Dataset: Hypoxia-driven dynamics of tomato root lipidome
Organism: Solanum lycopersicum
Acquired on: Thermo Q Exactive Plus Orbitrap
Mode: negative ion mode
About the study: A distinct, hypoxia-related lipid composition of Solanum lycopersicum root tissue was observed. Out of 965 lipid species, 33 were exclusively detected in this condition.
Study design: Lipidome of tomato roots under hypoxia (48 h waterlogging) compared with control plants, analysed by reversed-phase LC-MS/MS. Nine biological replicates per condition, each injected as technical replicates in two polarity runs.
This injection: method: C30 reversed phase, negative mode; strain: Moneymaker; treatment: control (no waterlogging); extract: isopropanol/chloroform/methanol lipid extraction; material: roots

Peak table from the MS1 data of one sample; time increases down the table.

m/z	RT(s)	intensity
118.925	891	2.2e5
115.924	891	9.5e4
101.923	891	9.2e4
160.934	891	9.0e4
115.879	891	9.0e4
144.928	891	8.0e4
144.866	891	7.0e4
333.856	891	6.6e4
136.890	892	1.0e5
118.923	893	4.4e5
149.936	893	4.1e5
114.933	893	3.8e5
101.932	893	3.5e5
812.545	893	3.4e5
145.930	893	2.7e5
201.858	893	1.5e5
112.946	893	1.2e5
690.508	893	1.0e5
158.968	893	9.1e4
259.901	893	4.0e5
146.920	893	3.0e5
118.935	893	1.4e5
144.927	893	6.3e4
134.893	894	3.9e5
113.023	894	1.7e5
260.899	894	1.2e5
274.896	894	1.1e5
158.982	894	7.8e4
102.930	895	1.0e5
417.876	895	8.4e4
160.917	896	2.8e5
749.534	896	2.4e5
199.850	896	2.2e5
256.906	896	1.7e5
112.980	896	1.7e5
210.916	896	1.2e5
117.924	896	1.2e5
160.990	896	8.4e4
334.855	896	7.9e4
198.864	896	7.4e4
160.973	897	4.2e5
303.898	897	2.1e5
134.921	897	1.4e5
336.856	897	1.0e5
101.940	897	9.5e4
100.925	897	2.9e5
115.915	898	6.8e4
158.969	900	6.7e4
742.540	900	4.4e5
112.945	900	1.7e5
173.925	900	6.9e4
117.935	902	4.7e5
112.980	902	1.7e5
133.922	903	2.5e5
792.576	903	2.4e5
113.024	903	7.4e4
112.980	905	1.7e5
754.540	905	1.5e5
158.990	905	1.1e5
113.023	905	1.9e5
112.946	906	1.5e5
248.960	906	1.8e5
112.945	907	1.3e5
951.626	907	8.1e4
857.611	909	1.1e5
856.607	910	2.3e5
158.990	911	7.8e4
649.514	911	6.4e4
117.935	912	3.5e5
813.574	913	3.3e5
989.642	913	2.7e5
112.980	913	1.7e5
146.922	913	1.4e5
113.925	914	3.1e5
113.023	914	1.6e5
581.526	914	1.1e5
117.935	915	5.3e5
133.922	916	2.9e5
113.023	916	1.9e5
112.981	916	1.6e5
131.914	916	1.3e5
113.925	917	3.6e5
130.928	917	1.4e5
623.505	920	3.1e5
112.980	920	1.6e5
158.967	920	8.3e4
115.915	920	7.0e4
158.990	920	9.8e4
158.980	921	7.2e4
134.893	921	5.0e5
131.914	921	1.6e5
705.512	921	7.0e4
159.041	921	6.3e4
112.980	922	1.6e5
661.505	922	6.9e4
342.855	923	1.5e5
158.967	923	9.1e4
158.909	923	8.9e4
261.914	923	8.1e4
115.915	923	7.2e4
180.972	923	6.3e4
130.928	924	2.0e5
341.857	924	1.3e5
113.022	924	1.3e5
113.925	924	5.1e5
149.936	924	4.2e5
294.950	924	7.4e4
115.959	924	6.9e4
158.981	925	9.1e4
256.906	926	2.9e5
133.922	927	4.3e5
201.858	927	2.5e5
131.914	927	2.0e5
113.023	927	1.7e5
260.899	927	1.6e5
274.896	927	1.5e5
198.864	927	1.2e5
242.906	929	6.3e4
113.988	931	5.6e5
112.980	931	1.7e5
113.925	932	5.7e5
117.918	932	3.5e5
100.924	932	2.7e5
113.023	932	1.9e5
844.607	932	1.0e5
144.916	933	6.7e4
101.932	933	3.2e5
130.928	933	2.1e5
158.968	933	9.6e4
115.915	933	8.4e4
699.497	933	7.5e4
814.606	933	7.2e4
144.928	933	7.0e4
112.945	934	1.7e5
113.023	936	1.8e5
112.980	937	1.9e5
738.507	937	8.2e4
159.041	937	7.0e4
749.534	938	1.8e5
956.675	938	4.1e5
117.918	938	3.1e5
112.980	938	1.8e5
112.946	938	1.6e5
930.660	941	1.3e5
158.990	942	1.1e5
158.969	942	6.9e4
113.925	945	5.5e5
768.555	945	3.7e5
115.915	945	8.9e4
158.980	945	8.1e4
112.980	946	1.8e5
158.908	946	7.5e4
158.967	947	1.0e5
112.945	948	1.4e5
142.928	949	5.5e5
130.928	949	2.5e5
112.981	949	1.6e5
158.969	949	8.8e4
113.023	950	1.9e5
115.915	951	1.0e5
115.880	952	8.8e4
144.980	952	6.5e4
117.918	952	4.1e5
158.990	952	1.0e5
730.540	953	4.5e5
137.023	953	9.2e4
128.927	953	7.0e4
144.916	953	9.0e4
114.933	954	3.9e5
130.928	954	2.6e5
115.915	954	9.6e4
115.879	955	9.2e4
144.866	955	7.7e4
844.608	956	2.4e5
113.024	958	1.5e5
160.934	958	9.8e4
827.561	959	6.6e4
113.023	960	1.8e5
115.915	960	1.0e5
144.978	960	7.3e4
117.918	961	4.3e5
158.990	961	9.8e4
856.608	962	2.0e5
826.561	962	1.4e5
149.936	962	4.0e5
112.980	962	1.8e5
794.571	962	8.9e4
832.608	963	3.0e5
134.921	963	1.7e5
117.924	963	1.4e5
801.574	964	1.2e5
756.556	964	9.0e4
159.040	964	7.2e4
112.980	966	1.7e5
112.945	966	1.5e5
115.879	966	1.0e5
158.910	966	8.2e4
144.865	966	7.0e4
144.928	967	8.9e4
134.893	968	4.7e5
149.936	968	4.5e5
113.023	969	1.8e5
158.990	971	1.0e5
112.946	971	1.5e5
113.024	971	1.5e5
115.880	971	9.0e4
116.924	973	7.8e4
113.023	974	2.1e5
112.981	974	1.6e5
535.416	974	1.1e5
158.981	974	1.0e5
115.959	974	9.6e4
159.039	974	9.3e4
144.978	974	7.5e4
144.917	974	7.5e4
160.973	975	4.6e5
101.932	975	4.3e5
121.028	975	1.3e5
112.980	976	1.9e5
115.915	976	1.0e5
144.916	976	9.0e4
131.070	976	6.5e4
117.918	976	4.5e5
114.933	976	4.2e5
112.945	976	1.5e5
115.940	976	7.8e4
131.914	978	2.5e5
501.395	978	1.3e5
100.924	979	3.3e5
176.912	980	1.2e5
115.960	980	9.4e4
159.040	980	8.1e4
113.023	981	1.9e5
144.979	981	7.4e4
117.918	982	4.6e5
149.936	982	4.4e5
417.876	982	1.4e5
763.550	982	6.9e4
335.912	983	1.1e5
115.879	983	1.1e5
158.981	983	8.3e4
119.923	983	7.2e4
115.916	984	8.6e4
244.849	984	7.2e4
100.924	985	3.6e5
303.898	985	2.9e5
199.850	985	2.7e5
115.924	986	1.2e5
158.981	986	9.4e4
418.876	986	6.6e4
116.931	986	6.5e4
160.917	986	3.6e5
210.916	986	1.7e5
214.909	986	8.4e4
112.981	988	1.4e5
113.024	988	1.3e5
144.980	988	7.6e4
115.961	988	7.4e4
117.918	989	4.9e5
756.555	989	2.6e5
471.384	989	1.5e5
200.851	990	6.3e4
116.923	990	7.4e4
118.931	991	8.7e4
144.917	991	8.5e4
304.899	991	7.5e4
101.932	991	4.3e5
145.930	991	2.9e5
134.894	992	5.6e5
118.923	992	5.2e5
115.915	992	1.0e5
158.967	992	9.2e4
335.856	992	8.3e4
113.023	994	1.6e5
149.936	995	3.6e5
112.946	995	1.5e5
115.880	995	9.0e4
130.928	997	2.9e5
131.914	997	2.8e5
112.980	997	1.7e5
118.923	998	5.2e5
144.916	998	9.5e4
744.555	998	7.8e4
149.936	999	4.0e5
158.969	999	8.0e4
134.921	1000	2.0e5
827.590	1000	1.8e5
257.908	1000	1.1e5
144.978	1000	7.7e4
113.023	1002	1.9e5
118.923	1002	5.2e5
828.592	1002	8.5e4
144.866	1004	8.1e4
116.924	1004	7.0e4
101.923	1006	1.1e5
134.893	1006	5.7e5
117.918	1006	4.6e5
832.608	1007	2.8e5
112.980	1007	1.6e5
115.915	1007	1.1e5
134.921	1008	1.5e5
117.918	1009	4.4e5
158.968	1009	1.0e5
144.917	1009	8.9e4
991.658	1009	7.7e4
756.555	1010	1.6e5
101.940	1010	9.1e4
190.920	1010	8.0e4
242.906	1010	7.2e4
113.022	1011	1.5e5
198.864	1011	1.1e5
654.568	1011	7.8e4
112.981	1012	1.6e5
149.936	1013	4.2e5
112.945	1013	1.6e5
136.890	1013	4.2e5
256.906	1013	2.9e5
201.858	1013	2.5e5
158.968	1013	1.1e5
158.909	1013	9.5e4
158.969	1013	9.0e4
202.857	1013	6.4e4
131.034	1014	2.8e5
117.018	1014	2.3e5
135.894	1014	1.6e5
137.023	1014	9.8e4
129.018	1014	9.5e4
280.898	1014	8.4e4
128.927	1014	8.3e4
132.899	1014	8.1e4
293.176	1014	7.5e4
165.018	1014	6.6e4
248.960	1016	1.1e5
751.482	1016	7.5e4
814.640	1016	6.4e4
974.624	1017	2.3e5
216.879	1017	1.4e5
221.878	1017	1.0e5
341.857	1017	9.1e4
261.914	1017	7.6e4
637.505	1017	7.6e4
928.635	1017	6.8e4
681.512	1019	1.2e5
159.041	1024	6.3e4
112.980	1026	1.9e5
714.507	1026	1.3e5
158.990	1026	1.2e5
144.916	1026	7.3e4
149.936	1026	4.0e5
158.969	1026	9.0e4
100.925	1028	2.9e5
159.039	1028	9.2e4
158.981	1028	8.9e4
113.023	1030	1.9e5
870.623	1031	7.0e4
115.915	1033	1.0e5
115.960	1033	9.0e4
149.936	1034	4.0e5
148.918	1034	8.2e4
114.933	1035	4.4e5
137.023	1035	7.9e4
335.856	1035	7.6e4
144.867	1035	6.7e4
117.918	1035	4.5e5
199.850	1035	2.4e5
118.923	1036	5.3e5
131.914	1036	2.7e5
101.932	1036	4.5e5
146.920	1036	3.5e5
130.928	1036	2.8e5
303.899	1036	2.6e5
134.921	1036	1.5e5
102.931	1036	1.3e5
417.876	1036	1.2e5
160.934	1036	1.0e5
144.917	1036	9.1e4
144.917	1036	8.2e4
115.916	1036	7.8e4
115.960	1037	1.1e5
144.979	1037	8.3e4
145.926	1037	1.7e5
335.912	1037	8.9e4
244.849	1037	8.1e4
116.924	1037	7.9e4
101.940	1038	9.4e4
115.941	1038	7.0e4
829.580	1039	1.8e5
744.556	1039	8.6e4
158.981	1039	8.0e4
782.571	1039	7.2e4
304.899	1039	7.1e4
158.968	1040	8.2e4
100.924	1042	2.7e5
828.576	1042	3.8e5
112.946	1042	1.6e5
115.879	1042	8.0e4
158.910	1042	7.4e4
113.023	1044	1.9e5
860.630	1046	1.3e5
112.980	1046	1.7e5
